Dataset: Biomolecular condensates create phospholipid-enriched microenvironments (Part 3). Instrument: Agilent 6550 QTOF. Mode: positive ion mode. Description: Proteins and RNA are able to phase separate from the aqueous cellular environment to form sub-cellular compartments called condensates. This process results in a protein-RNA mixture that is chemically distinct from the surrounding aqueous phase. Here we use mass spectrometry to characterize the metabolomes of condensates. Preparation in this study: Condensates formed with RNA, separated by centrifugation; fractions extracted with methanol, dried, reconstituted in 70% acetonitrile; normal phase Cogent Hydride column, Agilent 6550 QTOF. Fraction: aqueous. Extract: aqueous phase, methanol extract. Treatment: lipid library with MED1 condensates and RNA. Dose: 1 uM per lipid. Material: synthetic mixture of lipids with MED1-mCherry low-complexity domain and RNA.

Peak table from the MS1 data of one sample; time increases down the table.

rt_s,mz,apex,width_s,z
1568,165.055,4.5e4,9,-
1568,238.225,4.3e4,9,-
1568,267.159,4.0e4,9,1
1568,249.185,3.5e4,10,1
1568,215.128,3.5e4,9,-
1568,163.040,3.3e4,9,-
1568,195.102,3.2e4,10,-
1568,261.109,2.6e4,9,-
1568,344.115,2.6e4,8,-
1568,323.186,2.3e4,9,-
1568,282.280,2.3e4,9,-
1568,183.102,2.2e4,9,-
1568,303.201,1.7e4,9,-
1568,261.242,1.6e4,9,-
1568,207.174,1.6e4,11,-
1568,179.071,1.5e4,9,-
1568,287.236,1.5e4,9,-
1568,210.121,1.4e4,9,-
1568,275.238,1.3e4,19,-
1568,239.199,1.3e4,9,-
1568,179.143,1.2e4,11,-
1568,211.169,1.2e4,9,-
1568,251.129,1.1e4,9,-
1568,132.066,1.1e4,9,-
1568,211.132,1.0e4,11,-
1568,233.155,9.7e3,11,-
1568,99.044,9.5e3,10,-
1568,317.057,8.1e3,37,-
1568,205.121,7.7e3,8,-
1568,335.148,7.6e3,7,-
1569,249.178,3.9e4,11,-
1569,227.154,2.5e4,11,-
1569,205.080,2.3e4,11,-
1569,95.080,1.8e4,11,-
1569,207.168,1.7e4,11,-
1569,181.116,1.4e4,11,-
1569,283.260,1.4e4,12,-
1569,109.095,1.3e4,11,-
1569,331.181,1.1e4,11,-
1569,223.091,1.1e4,11,-
